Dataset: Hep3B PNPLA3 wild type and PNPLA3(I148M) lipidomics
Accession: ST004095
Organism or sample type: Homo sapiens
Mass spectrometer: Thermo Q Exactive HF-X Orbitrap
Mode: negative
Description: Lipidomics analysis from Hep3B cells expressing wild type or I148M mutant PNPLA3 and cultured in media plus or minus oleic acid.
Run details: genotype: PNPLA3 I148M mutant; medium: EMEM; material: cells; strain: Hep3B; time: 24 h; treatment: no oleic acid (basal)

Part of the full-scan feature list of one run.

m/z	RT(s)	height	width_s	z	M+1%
884.693	958	9.1e4	20	1	42
780.592	958	5.0e4	5	-	-
908.563	958	3.7e4	4	-	-
356.144	958	3.6e4	7	-	-
1036.625	959	7.4e4	12	-	-
1190.770	959	3.8e4	15	-	-
686.509	959	3.7e4	10	-	-
1044.858	959	3.7e4	7	-	-
874.629	960	9.2e4	7	1	75
821.632	960	7.1e4	15	1	47
783.614	960	4.1e4	13	-	-
771.637	961	3.7e5	17	1	46
708.577	961	1.0e5	6	1	55
1103.610	961	5.7e4	19	1	72
530.310	961	4.3e4	26	-	-
265.148	961	3.7e4	8	-	-
212.964	961	3.6e4	34	-	-
967.635	961	2.5e5	20	1	52
862.644	961	1.3e5	29	-	-
710.628	961	1.1e5	4	1	60
961.618	961	9.3e4	19	1	52
640.589	961	8.5e4	6	-	-
1097.591	961	5.0e4	9	-	-
946.642	961	3.6e4	11	-	-
886.654	962	3.3e5	26	1	54
778.617	962	2.1e5	5	1	44
460.119	962	3.6e4	23	-	-
883.691	963	1.5e5	19	-	-
918.622	963	1.2e5	11	1	55
1029.606	963	6.5e4	15	-	-
831.567	963	5.2e4	9	-	-
901.654	964	1.2e5	19	1	28
1035.622	964	1.1e5	20	-	-
795.588	964	6.3e4	29	-	-
654.580	964	5.9e4	7	-	-
929.629	964	5.0e4	23	-	-
835.670	964	4.5e4	27	-	-
1055.732	964	4.1e4	12	-	-
1165.580	964	3.8e4	11	-	-
945.640	964	3.5e4	13	-	-
